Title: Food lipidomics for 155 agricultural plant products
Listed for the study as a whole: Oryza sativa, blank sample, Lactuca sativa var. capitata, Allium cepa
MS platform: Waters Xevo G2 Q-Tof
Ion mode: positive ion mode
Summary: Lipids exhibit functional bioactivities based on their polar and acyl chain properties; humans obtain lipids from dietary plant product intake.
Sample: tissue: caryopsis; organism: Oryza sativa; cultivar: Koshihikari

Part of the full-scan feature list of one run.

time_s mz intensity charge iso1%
604 1152.000 7.6e2 - -
604 253.147 7.4e2 - -
605 1150.980 7.0e2 - -
606 293.193 8.3e2 - -
606 903.819 6.0e2 - -
606 279.157 1.6e3 - -
606 983.854 1.3e3 - -
606 444.409 1.1e3 - -
606 139.049 7.0e2 - -
607 228.199 1.7e3 - -
607 420.321 1.7e3 - -
607 946.868 1.6e3 - -
607 920.859 1.6e3 1 86
607 977.886 1.3e3 - -
607 1177.006 9.9e2 1 107
608 898.781 6.2e2 - -
608 723.690 6.2e2 - -
609 722.678 1.2e3 - -
610 423.401 1.2e3 1 33
610 1022.926 1.1e3 - -
611 961.906 1.7e3 - -
611 1003.908 1.5e3 - -
611 1063.955 6.7e2 - -
611 195.125 6.4e2 - -
611 900.819 6.0e2 - -
612 171.150 1.2e3 - -
612 193.142 9.0e2 - -
613 1002.909 1.4e3 - -
613 1062.978 8.2e2 - -
613 670.642 8.0e2 - -
614 190.957 1.4e3 - -
614 449.339 1.1e3 - -
614 933.691 8.7e2 - -
614 149.030 8.3e2 - -
614 988.895 7.6e2 - -
614 211.133 6.0e2 - -
615 697.646 1.4e3 - -
615 1021.918 8.0e2 - -
615 894.832 9.3e2 - -
615 1048.965 7.6e2 - -
615 1152.997 7.4e2 - -
615 1004.903 6.3e2 - -
616 955.801 8.3e2 - -
616 876.789 7.5e2 - -
617 420.316 1.2e3 - -
617 1180.034 1.0e3 - -
619 1074.957 6.8e2 - -
620 972.897 9.7e2 - -
620 185.078 6.0e2 - -
622 227.131 1.1e3 - -
622 280.165 8.8e2 - -
622 1029.914 6.9e2 1 85
622 253.141 6.1e2 - -
622 979.799 1.8e3 - -
622 195.124 9.5e2 - -
622 1028.930 7.6e2 - -
622 309.227 6.1e2 - -
624 900.796 8.1e2 - -
624 213.151 7.6e2 - -
624 181.121 7.0e2 - -
624 1075.982 6.5e2 - -
624 449.348 8.3e2 - -
624 690.710 7.1e2 - -
625 420.319 1.4e3 - -
625 171.145 1.2e3 - -
625 1154.015 1.1e3 - -
625 227.126 9.5e2 - -
625 393.284 8.1e2 - -
626 155.108 9.7e2 - -
626 1179.010 6.8e2 - -
626 948.889 6.4e2 - -
627 445.403 6.5e2 - -
628 1100.967 1.1e3 1 61
628 449.337 8.0e2 - -
628 973.888 7.6e2 - -
628 1054.931 7.5e2 - -
628 251.184 1.9e3 - -
628 1007.837 1.1e3 - -
628 171.152 9.9e2 - -
629 998.913 1.4e3 - -
629 1012.922 1.3e3 - -
629 444.409 8.4e2 - -
629 246.167 9.8e2 - -
629 139.048 6.4e2 - -
630 1027.919 1.9e3 - -
630 1100.986 9.8e2 - -
630 960.898 7.8e2 - -
630 1055.949 1.5e3 - -
630 948.874 1.5e3 - -
630 902.810 8.0e2 - -
631 951.826 7.1e2 - -
632 129.102 1.4e3 - -
632 280.162 6.6e2 - -
632 102.092 6.2e2 - -
633 195.126 6.5e2 - -
634 237.173 1.1e3 - -
634 169.088 9.5e2 - -
635 193.143 1.2e3 - -
635 171.148 1.0e3 - -
635 151.094 9.2e2 - -
635 485.426 6.4e2 - -
635 1129.997 6.2e2 - -
635 185.078 6.1e2 - -
635 1014.946 1.0e3 - -
635 371.315 9.4e2 - -
635 252.192 7.9e2 - -
635 902.827 7.0e2 - -
635 111.092 6.7e2 - -
635 978.854 6.5e2 - -
635 977.865 7.8e2 - -
636 1155.032 1.6e3 1 79
636 183.101 1.2e3 - -
636 962.897 1.1e3 - -
636 910.866 6.1e2 - -
637 279.160 1.8e3 - -
637 976.910 1.7e3 - -
637 876.796 1.6e3 1 83
637 1014.925 8.4e2 - -
637 123.081 7.2e2 - -
637 151.100 6.1e2 - -
637 227.128 9.9e2 - -
637 875.785 8.2e2 - -
637 213.114 7.1e2 - -
638 955.814 1.6e3 1 58
638 900.814 1.3e3 - -
638 898.786 1.3e3 - -
638 872.774 1.1e3 - -
638 948.867 8.8e2 - -
638 901.789 8.6e2 - -
638 188.958 1.6e3 - -
638 428.386 7.3e2 - -
638 977.898 6.2e2 - -
639 399.346 1.7e3 - -
639 937.874 1.2e3 - -
639 1181.047 1.2e3 1 93
639 955.799 1.1e3 - -
639 1010.912 8.7e2 1 77
639 950.914 7.1e2 - -
639 1005.955 7.1e2 - -
640 129.105 1.0e3 - -
640 1156.018 6.7e2 - -
641 977.929 8.7e2 - -
641 964.918 7.4e2 - -
641 449.335 7.4e2 - -
642 166.956 6.7e2 - -
643 1030.952 6.7e2 - -
643 848.782 6.1e2 - -
644 991.912 7.3e2 - -
645 207.164 6.0e2 - -
645 974.915 1.5e3 - -
646 1031.944 1.1e3 - -
646 982.861 7.1e2 - -
646 1077.990 6.3e2 - -
647 309.228 7.9e2 - -
647 976.907 6.2e2 - -
647 824.762 6.1e2 - -
648 1003.929 1.7e3 - -
649 902.828 7.0e2 - -
649 1077.000 6.4e2 - -
650 1008.851 1.9e3 - -
650 338.348 6.1e2 - -
651 187.100 1.1e3 - -
651 1009.838 7.6e2 - -
651 948.915 7.5e2 - -
651 1030.954 6.8e2 - -
651 692.734 6.2e2 - -
652 371.312 9.6e2 - -
652 1056.943 8.3e2 - -
652 922.875 7.5e2 1 50
653 101.062 6.1e2 - -
654 1029.939 1.6e3 - -
654 211.135 9.9e2 - -
654 1103.006 8.9e2 - -
654 207.157 6.7e2 - -
654 393.281 6.1e2 - -
655 227.128 1.2e3 - -
655 1038.930 8.2e2 - -
656 171.135 8.8e2 - -
656 139.046 8.1e2 - -
657 902.813 1.0e3 - -
657 215.127 6.7e2 - -
657 1158.058 6.1e2 - -
657 190.955 1.2e3 - -
657 114.092 6.7e2 - -
657 149.929 1.4e3 - -
657 1019.879 9.0e2 - -
657 719.743 8.6e2 - -
658 239.125 8.2e2 - -
658 1018.882 7.1e2 - -
658 1157.035 1.1e3 - -
658 195.126 8.7e2 - -
658 129.103 1.6e3 - -
658 171.146 1.2e3 - -
658 1038.941 1.2e3 - -
658 151.098 1.2e3 - -
659 427.375 1.7e3 1 38
659 718.746 1.5e3 - -
659 1034.857 7.5e2 - -
659 205.086 6.9e2 - -
660 976.916 1.8e3 1 27
660 183.103 8.7e2 - -
660 449.330 6.4e2 - -
660 1017.884 1.1e3 1 80
660 441.298 8.0e2 - -
661 190.958 1.6e3 - -
661 1053.948 1.6e3 1 70
661 169.086 9.5e2 - -
661 195.121 9.1e2 - -
661 444.411 7.0e2 - -
662 1033.852 1.0e3 - -
662 185.119 7.3e2 - -
662 874.788 6.3e2 - -
662 167.033 6.6e2 - -
662 195.140 1.0e3 - -
662 237.170 9.6e2 - -
662 103.114 8.8e2 - -
662 875.774 7.1e2 - -
662 413.265 6.5e2 - -
663 1014.918 1.7e3 - -
663 193.145 1.1e3 - -
663 171.151 9.9e2 - -
663 1017.907 7.7e2 - -
663 449.345 7.0e2 - -
663 157.131 6.8e2 - -
663 371.305 1.0e3 - -
663 1183.045 6.1e2 1 79
663 163.133 6.0e2 - -
663 1041.922 6.4e2 - -
663 280.163 6.4e2 - -
664 183.099 8.2e2 - -
664 444.398 8.1e2 - -
664 188.958 1.4e3 - -
664 255.127 7.3e2 - -
664 157.089 6.2e2 - -
664 128.105 7.1e2 - -
665 1002.928 1.2e3 - -
665 449.335 6.7e2 - -
665 213.113 6.1e2 - -
665 205.084 6.3e2 - -
665 246.170 6.9e2 - -
665 227.129 1.3e3 - -
666 427.381 1.7e3 - -
666 1013.953 8.7e2 - -
666 1002.952 7.8e2 - -
666 193.142 9.9e2 - -
666 371.314 9.7e2 - -
666 102.092 7.5e2 - -
666 400.345 6.2e2 - -
666 1006.896 6.9e2 - -
666 900.794 6.6e2 1 56
667 190.954 1.2e3 - -
667 156.140 7.6e2 - -
667 155.107 6.4e2 - -
667 420.318 1.7e3 - -
667 449.327 6.3e2 - -
668 211.133 9.7e2 - -
668 171.099 7.5e2 - -
668 1002.915 1.7e3 - -
668 937.898 1.6e3 - -
668 171.151 1.2e3 - -
668 255.155 9.3e2 - -
670 977.924 7.8e2 - -
670 101.062 6.2e2 - -
670 937.907 1.2e3 - -
670 205.088 1.1e3 - -
670 976.923 7.6e2 - -
670 951.885 6.7e2 - -
670 1128.066 6.7e2 1 59
671 171.148 8.7e2 - -
671 983.846 1.2e3 1 82
671 169.086 9.6e2 - -
671 874.774 6.8e2 - -
671 225.112 6.0e2 - -
672 207.159 7.9e2 - -
672 195.133 6.3e2 - -
672 900.803 6.1e2 - -
673 399.348 8.2e2 - -
673 1005.926 8.1e2 - -
673 969.840 7.0e2 - -
675 1010.869 9.5e2 - -
675 1032.938 6.1e2 - -
676 1104.990 8.2e2 - -
676 874.792 6.6e2 - -
676 1010.827 6.2e2 - -
676 371.309 1.6e3 - -
676 1009.853 1.4e3 - -
676 1016.939 1.3e3 - -
676 205.085 6.2e2 - -
677 449.340 7.8e2 - -
678 199.169 8.2e2 - -
679 991.910 9.7e2 - -
680 227.127 9.5e2 - -
680 444.404 8.6e2 1 45
680 211.131 7.4e2 - -
680 195.125 9.1e2 - -
681 209.119 7.8e2 - -
681 125.107 6.3e2 - -
681 183.102 8.4e2 - -
684 151.094 8.8e2 - -
684 1055.955 8.0e2 - -
684 163.131 6.6e2 - -
684 1042.953 6.6e2 - -
685 129.105 1.3e3 - -
685 1056.975 1.2e3 - -
685 1017.961 9.5e2 - -
685 195.132 9.2e2 - -
685 182.195 6.6e2 - -
686 1020.895 1.0e3 - -
686 1019.889 9.6e2 - -
686 261.147 7.9e2 - -
686 850.777 6.7e2 - -
686 950.901 6.4e2 1 59
686 399.346 1.4e3 - -
687 151.098 8.5e2 - -
687 183.099 8.3e2 - -
688 193.147 1.2e3 - -
688 485.428 1.1e3 - -
688 309.228 6.8e2 - -
688 114.093 6.3e2 - -
688 260.148 6.1e2 - -
688 720.764 9.8e2 1 69
688 171.149 1.2e3 - -
688 103.114 1.1e3 - -
689 117.092 8.6e2 - -
689 171.133 6.5e2 - -
689 293.182 6.4e2 - -
689 193.144 1.4e3 - -
689 183.104 1.1e3 - -
689 139.047 1.1e3 - -
689 428.382 7.4e2 - -
690 449.340 8.4e2 - -
690 227.129 1.0e3 - -
690 261.149 7.0e2 - -
690 169.087 1.4e3 - -
691 111.088 7.4e2 - -
691 229.147 6.7e2 - -
691 190.959 1.5e3 - -
691 1004.949 9.5e2 - -
691 205.087 6.4e2 - -
692 420.332 9.8e2 - -
692 413.266 9.6e2 - -
692 213.112 7.0e2 - -
692 1066.961 9.0e2 - -
692 201.114 7.3e2 - -
692 1004.933 1.1e3 - -
692 183.103 8.6e2 - -
692 217.106 8.5e2 - -
693 371.317 1.2e3 - -
693 171.102 8.0e2 - -
693 156.112 7.5e2 - -
693 195.124 1.1e3 - -
693 420.316 1.8e3 - -
693 338.340 6.6e2 - -
694 874.780 8.1e2 - -
694 155.108 6.3e2 - -
694 1042.975 6.8e2 - -
694 371.315 1.4e3 - -
694 211.133 7.6e2 - -
694 338.346 7.2e2 - -
694 244.156 6.2e2 - -
695 1007.868 6.1e2 - -
695 1041.953 1.8e3 - -
695 147.931 1.7e3 - -
695 267.159 1.1e3 - -
695 444.403 1.1e3 - -
695 772.782 9.8e2 1 27
695 237.171 6.7e2 - -
695 977.931 7.0e2 - -
695 205.086 6.9e2 - -
695 427.374 1.7e3 - -
695 244.193 7.8e2 - -
695 157.084 7.2e2 - -
695 902.817 6.8e2 1 57
696 449.343 9.2e2 - -
696 167.034 6.4e2 - -
696 1004.954 6.5e2 - -
696 211.136 8.5e2 - -
696 772.796 8.2e2 - -
696 255.156 6.6e2 - -
697 239.129 6.2e2 - -
697 279.156 1.7e3 - -
697 207.162 6.8e2 - -
697 428.382 1.3e3 - -
697 420.330 1.1e3 - -
697 169.087 9.3e2 - -
698 450.342 1.2e3 - -
698 123.931 8.6e2 - -
698 171.145 1.3e3 - -
698 449.331 8.9e2 - -
698 201.108 8.5e2 - -
698 746.755 7.0e2 - -
698 182.188 7.4e2 - -
699 188.959 1.7e3 - -
699 213.112 7.0e2 - -
699 187.126 6.8e2 - -
699 199.170 6.4e2 - -
699 253.144 6.2e2 - -
700 309.230 7.3e2 - -
700 169.088 1.1e3 - -
700 1003.963 7.6e2 - -
